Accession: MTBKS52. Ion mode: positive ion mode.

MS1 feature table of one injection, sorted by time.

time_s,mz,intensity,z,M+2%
556,159.971,1.5e1,-,-
556,156.968,1.5e1,-,-
556,109.021,5.1e0,-,-
556,101.507,4.1e0,-,-
557,491.097,7.0e0,-,-
557,143.962,2.0e1,-,-
558,272.893,5.1e0,-,-
558,241.885,2.9e1,-,-
558,153.982,1.0e1,-,-
558,270.882,3.0e0,-,-
559,156.976,2.0e1,-,-
559,129.961,4.1e0,-,-
559,145.950,1.7e1,-,-
559,126.960,6.1e0,-,-
560,113.022,1.4e1,-,-
560,112.520,1.1e1,-,-
561,130.006,7.1e0,-,-
561,153.009,6.1e0,-,-
561,100.955,3.0e0,-,-
561,111.520,2.4e1,-,-
562,153.998,3.6e0,-,-
562,256.922,8.1e0,-,-
563,235.171,2.0e0,-,-
563,199.992,1.2e1,-,-
564,129.945,6.1e0,-,-
564,139.990,2.8e1,-,-
565,169.977,2.4e1,-,-
565,156.965,1.2e1,-,-
565,202.017,2.0e0,-,-
565,204.972,4.1e0,-,-
565,252.993,2.0e0,-,-
566,258.890,1.9e1,-,-
566,235.171,2.0e0,-,-
566,102.012,5.1e0,-,-
566,166.995,4.1e0,-,-
567,125.962,3.0e0,-,-
568,188.973,5.1e0,-,-
568,241.892,2.8e1,-,-
568,130.008,1.1e1,-,-
569,158.005,1.8e1,-,-
569,303.893,1.4e1,-,-
569,101.008,7.0e0,-,-
569,163.994,5.1e0,-,-
569,178.988,3.0e0,-,-
569,183.955,3.0e0,-,-
570,143.964,2.2e1,-,-
570,138.961,3.6e0,-,-
570,160.995,3.0e0,-,-
570,142.964,8.4e0,-,-
570,151.993,4.1e0,-,-
571,115.970,2.9e1,-,-
571,184.986,2.9e1,-,-
572,169.982,1.8e1,-,-
572,124.964,8.1e0,-,-
572,158.000,1.4e1,-,-
573,102.016,7.7e0,-,-
573,282.913,6.1e0,-,-
573,100.011,1.0e1,-,-
573,144.983,9.1e0,-,-
573,101.506,5.5e0,-,-
574,165.983,1.1e1,-,-
574,109.519,4.1e0,-,-
575,148.971,4.1e0,-,-
576,112.964,1.6e1,-,-
576,113.020,1.3e1,-,-
577,108.970,2.0e0,-,-
577,114.974,1.2e1,-,-
577,130.010,6.1e0,-,-
578,169.982,1.7e1,-,-
578,140.996,1.6e1,-,-
578,147.963,6.1e0,-,-
578,155.977,4.1e0,-,-
578,102.092,4.1e0,-,-
578,103.960,3.0e0,-,-
579,241.886,3.3e1,-,-
579,159.967,1.5e1,-,-
579,236.946,7.1e0,-,-
579,182.983,3.2e1,-,-
579,201.014,1.5e1,-,-
579,217.999,2.0e0,-,-
580,111.520,2.8e1,-,-
580,113.018,1.9e1,-,-
580,140.961,1.1e1,-,-
580,144.994,6.1e0,-,-
580,101.014,4.1e0,-,-
581,243.886,1.0e1,-,-
581,117.955,9.9e0,-,-
581,137.974,9.1e0,-,-
581,101.071,5.1e0,-,-
581,239.899,1.2e1,-,-
582,112.517,1.7e1,-,-
582,159.971,1.5e1,-,-
582,140.958,1.1e1,-,-
582,422.785,3.0e0,-,-
582,241.892,3.7e1,-,-
582,145.941,2.5e1,-,-
582,127.972,5.1e0,-,-
583,258.892,1.9e1,-,-
583,117.963,1.5e1,-,-
583,130.016,7.1e0,-,-
583,284.901,5.1e0,-,-
583,243.880,1.1e1,-,-
583,109.105,3.0e0,-,-
584,111.982,2.6e1,-,-
584,158.002,1.6e1,-,-
584,110.518,7.0e0,-,-
584,241.887,3.6e1,-,-
584,169.981,2.6e1,-,-
584,171.996,1.5e1,-,-
584,130.010,1.0e1,-,-
584,102.099,5.1e0,-,-
585,242.887,1.2e1,-,-
586,122.959,3.0e0,-,-
586,184.982,3.2e1,-,-
586,154.996,2.7e1,-,-
586,143.961,2.0e1,-,-
586,112.954,1.1e1,-,-
586,208.953,7.1e0,-,-
587,183.090,1.1e1,-,-
588,139.990,3.6e1,-,-
588,156.965,1.3e1,-,-
588,195.999,4.1e0,-,-
588,115.969,2.3e1,-,-
588,112.519,1.5e1,-,-
588,410.784,4.1e0,-,-
589,145.956,1.1e1,-,-
589,367.789,4.1e0,-,-
589,100.509,3.2e1,-,-
590,184.989,3.3e1,-,-
590,182.984,3.3e1,-,-
590,140.957,7.1e0,-,-
590,127.967,7.1e0,-,-
590,254.916,6.1e0,-,-
590,117.938,5.0e0,-,-
590,154.992,2.8e1,-,-
591,141.001,1.6e1,-,-
592,131.933,3.0e0,-,-
592,113.016,1.7e1,-,-
592,155.978,7.1e0,-,-
592,183.996,4.1e0,-,-
593,112.962,1.4e1,-,-
593,165.988,1.3e1,-,-
593,259.897,8.1e0,-,-
593,101.509,7.1e0,-,-
593,163.995,7.1e0,-,-
593,147.969,7.1e0,-,-
593,110.020,3.1e1,-,-
593,201.006,1.5e1,-,-
594,109.524,4.1e0,-,-
594,241.890,3.1e1,-,-
594,101.076,8.1e0,-,-
595,208.942,6.1e0,-,-
595,153.981,9.1e0,-,-
596,111.522,2.8e1,-,-
596,112.523,1.7e1,-,-
596,125.967,5.1e0,-,-
597,241.893,3.5e1,-,-
597,154.990,2.2e1,-,-
597,130.014,1.0e1,-,-
597,170.979,4.1e0,-,-
597,280.904,3.1e0,-,-
598,236.940,1.0e1,-,-
598,410.792,4.1e0,-,-
598,124.964,5.1e0,-,-
598,370.837,5.1e0,-,-
599,182.982,3.6e1,-,-
599,143.963,2.3e1,-,-
600,110.017,3.1e1,-,-
600,109.520,4.1e0,-,-
600,102.128,4.1e0,-,-
600,111.984,2.6e1,-,-
600,144.990,8.1e0,-,-
601,258.894,1.7e1,-,-
601,112.517,1.3e1,-,-
602,139.992,3.2e1,-,-
602,306.913,3.0e0,-,-
602,325.811,3.0e0,-,-
602,115.966,3.0e1,-,-
602,142.988,8.1e0,-,-
603,282.915,9.1e0,-,-
603,100.014,8.1e0,-,-
604,110.522,7.1e0,-,-
604,114.016,5.1e0,-,-
604,131.965,4.1e0,-,-
604,102.093,7.1e0,-,-
604,125.983,5.1e0,-,-
605,125.963,7.1e0,-,-
605,144.987,6.1e0,-,-
605,148.969,5.1e0,-,-
605,182.981,3.5e1,-,-
605,199.988,6.1e0,-,-
606,241.887,3.8e1,-,-
606,101.508,7.1e0,-,-
606,370.832,5.1e0,-,-
606,140.999,1.9e1,-,-
606,415.219,1.8e1,-,-
606,303.883,1.3e1,-,-
607,169.981,2.4e1,-,-
607,111.520,2.3e1,-,-
607,112.523,1.5e1,-,-
607,512.812,3.0e0,-,-
608,143.964,2.1e1,-,-
608,103.953,3.0e0,-,-
609,111.522,2.9e1,-,-
609,102.093,7.1e0,-,-
609,153.130,5.1e0,-,-
610,368.156,1.4e1,-,-
610,262.862,5.1e0,-,-
610,730.282,2.5e1,-,-
610,101.503,3.0e0,-,-
610,624.159,2.0e0,-,-
611,497.318,2.2e1,-,-
611,391.780,3.0e0,-,-
611,142.964,8.2e0,-,-
611,102.131,7.4e0,-,-
611,571.261,6.1e0,-,-
611,127.963,4.2e0,-,-
611,944.121,2.0e0,-,-
612,135.118,4.1e0,-,-
612,494.836,3.0e0,-,-
612,156.961,1.2e1,-,-
612,204.964,6.1e0,-,-
612,313.917,6.1e0,-,-
613,367.148,1.5e1,-,-
613,149.949,5.1e0,-,-
613,1032.532,3.0e0,-,-
613,335.268,1.3e1,-,-
613,108.965,3.0e0,-,-
614,154.988,2.9e1,-,-
614,143.963,2.8e1,-,-
614,145.932,1.7e1,-,-
614,144.996,6.5e0,-,-
614,129.954,4.1e0,-,-
614,358.175,2.0e0,-,-
614,425.788,2.0e0,-,-
614,241.891,3.4e1,-,-
614,731.287,1.4e1,-,-
614,196.001,3.0e0,-,-
615,113.019,1.8e1,-,-
615,165.983,1.4e1,-,-
615,199.991,1.0e1,-,-
615,137.970,7.1e0,-,-
615,112.517,1.4e1,-,-
615,110.518,5.1e0,-,-
616,701.347,7.1e0,-,-
616,101.074,6.1e0,-,-
616,370.857,3.0e0,-,-
616,187.994,3.0e0,-,-
617,241.887,3.8e1,-,-
617,223.986,1.4e1,-,-
617,575.242,5.1e0,-,-
617,109.517,4.1e0,-,-
617,111.121,3.0e0,-,-
618,113.015,1.6e1,-,-
618,101.512,7.1e0,-,-
618,109.984,5.3e0,-,-
618,146.974,4.1e0,-,-
618,677.381,3.0e0,-,-
618,367.653,7.1e0,-,-
618,178.994,6.1e0,-,-
618,569.264,3.0e0,-,-
619,100.012,1.3e1,-,-
619,160.984,6.1e0,-,-
619,335.257,1.5e1,-,-
619,101.070,9.1e0,-,-
619,149.954,9.1e0,-,-
619,101.008,4.1e0,-,-
619,153.010,3.0e0,-,-
620,154.996,2.3e1,-,-
620,148.969,5.1e0,-,-
621,102.507,3.0e0,-,-
621,677.381,3.0e0,-,-
622,497.316,1.2e1,-,-
622,147.972,8.1e0,-,-
622,114.019,6.1e0,-,-
622,110.519,6.0e0,-,-
622,100.955,4.1e0,-,-
622,287.611,4.1e0,-,-
622,125.959,4.1e0,-,-
622,143.965,2.5e1,-,-
622,102.014,5.1e0,-,-
622,122.967,3.0e0,-,-
623,184.983,3.7e1,-,-
623,171.995,1.6e1,-,-
623,100.009,1.0e1,-,-
623,275.891,6.1e0,-,-
623,101.962,3.0e0,-,-
623,153.982,1.7e1,-,-
623,159.969,1.4e1,-,-
623,102.134,5.1e0,-,-
623,109.524,3.0e0,-,-
624,243.882,1.5e1,-,-
624,241.892,3.5e1,-,-
624,158.000,1.3e1,-,-
624,143.043,3.0e0,-,-
625,259.886,5.1e0,-,-
625,321.889,3.0e0,-,-
626,261.228,1.6e1,-,-
626,142.961,6.1e0,-,-
626,540.311,3.0e0,-,-
626,111.520,2.9e1,-,-
626,694.402,2.3e1,-,-
626,140.999,2.2e1,-,-
626,101.507,9.3e0,-,-
626,125.970,6.1e0,-,-
627,493.283,3.0e0,-,-
627,367.155,2.8e1,-,-
627,137.972,1.0e1,-,-
628,335.267,2.5e1,-,-
628,695.417,1.1e1,-,-
628,101.012,6.0e0,-,-
628,126.955,5.5e0,-,-
628,153.128,3.0e0,-,-
629,113.016,1.9e1,-,-
629,102.034,6.1e0,-,-
629,160.975,3.0e0,-,-
629,731.298,2.5e1,-,-
629,368.157,1.7e1,-,-
629,112.520,1.7e1,-,-
629,117.958,1.1e1,-,-
630,101.071,6.1e0,-,-
631,140.995,1.9e1,-,-
631,109.022,3.0e0,-,-
632,520.321,2.0e1,-,-
632,731.285,1.8e1,-,-
632,515.329,6.1e0,-,-
632,169.987,1.4e1,-,-
632,393.112,5.1e0,-,-
632,253.915,4.1e0,-,-
633,165.984,1.5e1,-,-
633,201.012,1.2e1,-,-
633,114.973,1.2e1,-,-
633,773.065,2.0e0,-,-
634,243.889,2.4e1,-,-
634,492.272,1.3e1,-,-
634,215.872,3.0e0,-,-
634,100.277,2.0e0,-,-
634,368.301,4.1e0,-,-
634,243.224,4.1e0,-,-
635,156.980,1.4e1,-,-
635,101.513,5.9e0,-,-
635,493.260,4.1e0,-,-
635,255.932,3.0e0,-,-
635,303.885,1.6e1,-,-
635,100.012,1.0e1,-,-
635,167.983,4.1e0,-,-
635,521.997,3.0e0,-,-
635,287.623,3.0e0,-,-
636,158.003,1.3e1,-,-
636,102.124,4.8e0,-,-
636,102.009,4.1e0,-,-
636,149.959,6.1e0,-,-
636,149.025,4.1e0,-,-
637,101.974,3.0e0,-,-
637,143.961,2.7e1,-,-
637,117.962,1.2e1,-,-
637,178.987,5.1e0,-,-
637,124.966,4.2e0,-,-
637,202.998,4.1e0,-,-
638,182.984,3.6e1,-,-
638,171.993,1.2e1,-,-
638,125.969,7.1e0,-,-
638,353.276,3.1e1,-,-
638,730.290,2.7e1,-,-
638,368.655,5.1e0,-,-
639,112.959,1.5e1,-,-
639,119.961,4.1e0,-,-
639,113.516,2.0e0,-,-
639,154.990,2.8e1,-,-
640,101.011,7.1e0,-,-
640,103.957,5.1e0,-,-
640,112.552,3.0e0,-,-
640,109.028,3.0e0,-,-
641,159.960,1.3e1,-,-
641,101.509,1.0e1,-,-
641,257.907,5.1e0,-,-
641,182.982,3.5e1,-,-
641,112.519,1.6e1,-,-
641,274.864,8.1e0,-,-
641,366.167,6.1e0,-,-
641,102.012,3.0e0,-,-
642,145.931,1.2e1,-,-
642,617.245,8.1e0,-,-
642,185.976,5.1e0,-,-
642,100.010,1.2e1,-,-
642,149.951,5.7e0,-,-
643,353.271,3.3e1,1,-
643,111.077,3.0e0,-,-
643,143.038,2.0e0,-,-
643,112.521,1.7e1,-,-
644,154.995,2.9e1,-,-
644,282.923,1.0e1,-,-
644,148.963,4.1e0,-,-
644,101.504,3.0e0,-,-
645,265.871,6.8e0,-,-
645,124.961,5.1e0,-,-
645,109.022,5.1e0,-,-
645,102.003,5.1e0,-,-
645,243.891,1.8e1,-,-
646,335.261,1.3e1,-,-
